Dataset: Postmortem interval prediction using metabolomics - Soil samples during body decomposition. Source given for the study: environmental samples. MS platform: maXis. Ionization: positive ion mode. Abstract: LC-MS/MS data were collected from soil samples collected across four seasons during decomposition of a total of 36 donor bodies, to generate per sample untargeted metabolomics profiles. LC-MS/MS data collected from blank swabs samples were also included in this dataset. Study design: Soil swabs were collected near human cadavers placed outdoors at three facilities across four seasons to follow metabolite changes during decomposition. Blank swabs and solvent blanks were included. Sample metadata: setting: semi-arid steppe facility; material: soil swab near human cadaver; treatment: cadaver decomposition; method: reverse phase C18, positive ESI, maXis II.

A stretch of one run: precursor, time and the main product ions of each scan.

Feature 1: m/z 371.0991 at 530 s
371.100 (45), 369.402 (32), 369.296 (25), 369.235 (18), 358.078 (20), 356.086 (39), 356.063 (37), 355.071 (100), 355.028 (30), 339.041 (22), 304.017 (31), 303.019 (21), 299.064 (16), 286.006 (30), 285.013 (59), 269.985 (24), 268.928 (15), 266.999 (45), 250.961 (17), 246.196 (16), 183.111 (16), 97.100 (22)

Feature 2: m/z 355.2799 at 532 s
355.279 (100), 353.279 (8), 353.247 (7), 285.191 (11), 271.221 (10), 255.230 (7), 177.129 (10)

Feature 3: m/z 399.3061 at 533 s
399.301 (100), 397.348 (18), 397.265 (9), 383.280 (11), 382.341 (3), 351.247 (11), 340.353 (15), 337.117 (16), 312.260 (7), 300.289 (9), 261.119 (7), 205.132 (11), 159.077 (10), 121.099 (9), 109.098 (9), 95.087 (11)

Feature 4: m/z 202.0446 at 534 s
202.048 (100), 113.842 (2)

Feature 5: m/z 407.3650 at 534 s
371.314 (33), 299.210 (39), 269.198 (46), 267.174 (35), 219.104 (42), 217.193 (47), 204.182 (55), 203.174 (99), 191.179 (41), 176.131 (52), 161.131 (64), 157.079 (32), 152.159 (36), 147.119 (100), 127.115 (38), 123.115 (45), 123.065 (34), 121.096 (36), 111.083 (65), 107.078 (46), 106.070 (36), 97.053 (60)

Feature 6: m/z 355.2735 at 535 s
353.343 (58), 353.247 (58), 353.098 (75), 325.257 (75), 320.166 (30), 255.092 (51), 239.152 (93), 237.217 (74), 222.062 (52), 214.152 (96), 159.079 (100), 153.089 (93)

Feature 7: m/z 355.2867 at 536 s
353.268 (39), 353.222 (98), 353.084 (71), 339.285 (67), 319.222 (59), 259.196 (84), 258.158 (53), 242.256 (100), 242.143 (27), 227.141 (75), 222.985 (90), 222.045 (100), 173.981 (82)

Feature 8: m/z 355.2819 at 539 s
355.277 (100), 353.368 (15), 353.227 (8), 319.182 (10), 293.191 (10), 230.192 (8), 230.153 (6), 131.081 (11)

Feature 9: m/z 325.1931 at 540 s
325.194 (100), 323.150 (4), 311.113 (6), 265.101 (8), 263.133 (6), 217.078 (11)

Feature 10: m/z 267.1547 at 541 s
267.155 (100), 251.207 (13), 189.769 (6), 165.092 (21)

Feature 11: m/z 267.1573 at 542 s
265.137 (44), 249.088 (100), 228.054 (74), 163.101 (74), 81.078 (97)

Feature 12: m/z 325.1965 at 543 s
325.197 (100), 323.318 (8), 310.129 (3), 307.256 (6), 307.170 (11), 287.161 (11), 277.190 (13), 226.167 (9), 203.159 (9), 195.147 (7), 173.987 (12), 151.152 (17), 133.107 (9)

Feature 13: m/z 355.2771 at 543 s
355.277 (100), 353.307 (8), 353.195 (3), 353.078 (7), 349.291 (12), 321.163 (9), 283.156 (10), 270.337 (11), 261.207 (9), 260.942 (6), 255.155 (11), 215.120 (14), 214.170 (14), 198.125 (9), 189.125 (7), 179.146 (11), 111.119 (13), 109.066 (10)

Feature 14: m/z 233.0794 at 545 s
233.078 (100), 190.094 (6)

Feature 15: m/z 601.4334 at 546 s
601.439 (17), 599.447 (2), 598.461 (3), 413.385 (6), 413.348 (3), 412.366 (26), 412.310 (9), 411.361 (100), 411.275 (4), 365.147 (6), 318.181 (3), 317.169 (16)

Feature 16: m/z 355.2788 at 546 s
355.284 (100), 353.190 (11), 353.158 (5), 340.262 (3), 337.705 (7), 337.218 (6), 337.188 (6), 300.214 (4), 222.053 (11), 207.069 (7)

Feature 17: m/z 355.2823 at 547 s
355.281 (100), 353.265 (19), 353.233 (14), 337.274 (7), 337.242 (14), 327.225 (11), 321.310 (7), 314.199 (7), 295.193 (8), 278.170 (10), 259.780 (4), 243.130 (13), 222.058 (10), 208.058 (16), 85.068 (6)

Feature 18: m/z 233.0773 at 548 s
233.549 (5), 233.080 (100), 232.139 (19)

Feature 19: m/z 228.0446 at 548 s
166.021 (59), 127.113 (85), 105.876 (26), 105.072 (100), 99.041 (71), 88.071 (49)

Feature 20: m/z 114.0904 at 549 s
114.093 (100), 114.050 (20), 114.032 (15)

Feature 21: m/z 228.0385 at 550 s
228.040 (100), 209.153 (19), 198.125 (15), 191.121 (14), 167.148 (20), 149.115 (23), 119.088 (18), 109.101 (18), 90.974 (20)

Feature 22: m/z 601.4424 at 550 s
601.443 (100), 599.451 (10), 599.417 (13), 582.318 (9), 412.359 (34), 412.300 (12), 411.362 (96), 411.298 (11), 365.130 (13), 347.198 (8), 319.184 (46), 318.189 (15), 318.165 (14), 318.147 (12), 317.173 (97), 315.130 (7), 279.178 (8), 273.213 (8), 261.110 (15), 214.168 (8), 175.130 (9), 95.091 (7)

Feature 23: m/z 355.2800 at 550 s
355.280 (100), 353.263 (9), 353.085 (12), 339.278 (11), 313.093 (8), 312.166 (11), 311.074 (15), 298.285 (12), 279.224 (12), 279.171 (11), 256.263 (12), 222.045 (13), 214.206 (12), 206.181 (8), 195.096 (10), 187.162 (10), 155.098 (11)

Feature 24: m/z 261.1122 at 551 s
259.225 (81), 227.146 (100), 119.988 (38)

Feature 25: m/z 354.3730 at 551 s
354.369 (100), 352.360 (4), 352.204 (8), 352.155 (2), 335.140 (8), 313.304 (6), 222.047 (3), 205.091 (5), 184.104 (3)

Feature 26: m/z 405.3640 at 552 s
403.389 (9), 403.349 (10), 403.251 (9), 387.368 (9), 338.110 (8), 304.181 (4), 265.246 (10), 235.260 (4), 234.107 (2), 234.036 (4), 232.211 (14), 181.160 (14), 163.070 (11), 151.075 (9), 111.084 (100), 97.047 (16), 94.061 (18), 93.072 (11), 85.063 (20)

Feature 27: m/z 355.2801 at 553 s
355.280 (100), 352.209 (4), 311.267 (6), 301.156 (7), 285.255 (11), 254.185 (11), 243.139 (10), 239.822 (3), 230.089 (13), 229.195 (12), 222.056 (18), 175.030 (15), 171.060 (12), 163.147 (5), 109.065 (10)

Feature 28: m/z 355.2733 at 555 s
355.274 (100), 353.255 (6), 337.211 (8), 337.143 (9), 336.332 (7), 285.009 (7), 260.213 (4), 241.057 (11), 145.839 (3), 100.079 (8)

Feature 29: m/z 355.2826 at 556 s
355.285 (100), 353.360 (10), 336.250 (8), 319.277 (7), 268.987 (8), 222.056 (11)

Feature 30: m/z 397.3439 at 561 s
395.362 (100), 395.308 (29), 378.216 (22), 337.094 (58), 285.194 (20), 269.186 (21), 268.177 (21), 231.208 (27), 199.153 (30), 187.122 (28), 173.132 (62), 159.113 (41), 157.101 (22), 156.101 (26), 145.095 (19), 137.132 (24), 135.113 (20), 133.107 (33), 111.122 (23), 109.104 (26), 107.084 (32), 80.060 (32)

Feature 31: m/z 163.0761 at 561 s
153.976 (60), 106.033 (64), 105.032 (100), 105.015 (98)

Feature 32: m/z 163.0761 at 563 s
163.079 (100), 135.070 (16), 105.035 (19)

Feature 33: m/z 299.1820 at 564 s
280.226 (27), 279.236 (100), 223.135 (29), 169.119 (43), 87.043 (40)

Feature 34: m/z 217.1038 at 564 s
217.102 (100), 174.113 (26), 158.116 (15)

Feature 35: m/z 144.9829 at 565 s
144.981 (100), 131.963 (14), 123.971 (19), 123.949 (10), 121.962 (38), 109.051 (16), 103.953 (20), 99.050 (13)

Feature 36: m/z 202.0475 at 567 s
202.047 (100), 182.045 (6), 174.052 (10)

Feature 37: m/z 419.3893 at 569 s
419.394 (31), 417.410 (15), 417.275 (17), 407.351 (18), 361.286 (15), 311.155 (12), 290.066 (17), 255.157 (17), 247.139 (14), 239.148 (20), 209.161 (12), 195.131 (17), 136.089 (27), 111.080 (93), 109.101 (23), 108.090 (26), 107.089 (21), 99.081 (100), 98.070 (24), 97.066 (26), 93.066 (44), 83.079 (20)

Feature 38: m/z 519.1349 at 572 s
519.129 (23), 517.450 (27), 506.119 (20), 505.082 (25), 503.111 (55), 415.025 (31), 400.387 (20), 400.254 (29), 400.009 (24), 361.020 (20), 337.115 (20), 337.074 (23), 326.972 (27), 301.063 (37), 300.051 (50), 299.063 (100), 299.029 (40), 285.030 (22), 282.049 (21), 281.021 (20), 240.107 (23), 77.881 (20)

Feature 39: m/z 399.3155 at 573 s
397.380 (71), 397.331 (52), 381.339 (59), 365.255 (50), 299.154 (41), 297.137 (80), 275.277 (74), 255.208 (63), 232.824 (49), 230.159 (49), 217.200 (50), 206.204 (62), 199.084 (45), 194.177 (59), 187.148 (38), 177.161 (48), 163.145 (62), 159.106 (51), 149.063 (62), 128.172 (56), 123.077 (59), 97.071 (100)

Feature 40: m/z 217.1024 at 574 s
198.112 (31), 192.964 (100)

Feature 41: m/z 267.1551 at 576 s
267.153 (100), 249.130 (7), 196.048 (6), 113.025 (5), 97.061 (13)

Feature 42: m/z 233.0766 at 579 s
216.139 (100), 197.110 (53), 187.085 (46), 175.116 (58), 122.034 (87)

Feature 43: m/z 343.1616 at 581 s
341.202 (10), 341.053 (14), 337.938 (3), 283.156 (11), 251.082 (3), 227.155 (9), 223.137 (3), 203.172 (6), 164.081 (25), 163.073 (100), 163.034 (8)

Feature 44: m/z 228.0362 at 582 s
211.128 (49), 209.152 (100), 186.097 (38), 153.092 (50), 114.057 (55)

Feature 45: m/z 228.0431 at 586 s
228.042 (100), 209.149 (21), 191.122 (9), 127.114 (30)

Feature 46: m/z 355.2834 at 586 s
355.278 (100), 353.256 (7), 353.216 (7), 353.174 (12), 222.038 (9), 221.932 (8)

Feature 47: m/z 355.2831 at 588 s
355.283 (100), 353.267 (11), 353.199 (21), 318.746 (4), 293.998 (3), 222.049 (12), 163.071 (8), 95.089 (10)

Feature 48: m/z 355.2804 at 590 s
355.279 (100), 353.213 (7), 268.146 (5), 241.216 (8), 230.109 (8), 177.118 (9)

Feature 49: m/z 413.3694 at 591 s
413.369 (100), 395.359 (13), 355.259 (6), 343.668 (7), 317.284 (6), 305.304 (8), 267.157 (6), 246.044 (8), 231.212 (7), 175.144 (11), 149.129 (5), 138.097 (8), 119.084 (10), 109.064 (45), 107.088 (19), 107.037 (6), 101.074 (10), 97.090 (5), 97.066 (39), 95.085 (12), 95.071 (7), 83.053 (9)

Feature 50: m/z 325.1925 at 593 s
325.195 (100), 323.185 (7), 289.215 (8), 267.138 (9), 259.883 (5), 158.972 (15)

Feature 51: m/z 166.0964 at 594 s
166.092 (100), 125.083 (7)

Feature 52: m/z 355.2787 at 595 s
355.277 (100), 353.270 (7), 353.236 (10), 353.203 (5), 311.169 (7), 307.975 (6), 301.930 (4), 242.850 (7), 158.958 (7)

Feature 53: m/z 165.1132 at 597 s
165.109 (100), 153.984 (12), 148.080 (7), 142.933 (11), 131.975 (10), 131.957 (7), 125.975 (12), 124.094 (17), 105.015 (17), 84.964 (10)

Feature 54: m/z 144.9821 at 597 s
144.981 (100), 135.973 (14), 134.964 (16), 133.971 (22), 132.967 (37), 131.941 (12), 125.948 (9), 122.933 (11), 122.869 (5), 122.013 (11), 121.967 (61), 121.941 (8), 121.869 (5), 117.978 (7), 117.959 (12), 116.963 (10), 115.965 (11), 111.953 (16), 103.959 (25), 102.956 (12), 75.935 (10)

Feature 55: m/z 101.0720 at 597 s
101.071 (100), 101.047 (17), 100.500 (17), 100.373 (4)

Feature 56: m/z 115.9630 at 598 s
115.967 (100), 111.947 (18), 90.952 (12), 86.943 (9)

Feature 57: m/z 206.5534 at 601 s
200.982 (10), 196.944 (10), 195.004 (12), 182.967 (11), 174.021 (8), 173.960 (13), 165.908 (11), 163.997 (5), 162.002 (35), 160.984 (8), 159.974 (11), 157.943 (14), 156.985 (12), 143.996 (36), 125.988 (33), 115.957 (8), 106.037 (9), 105.036 (100), 84.964 (17), 81.028 (15)
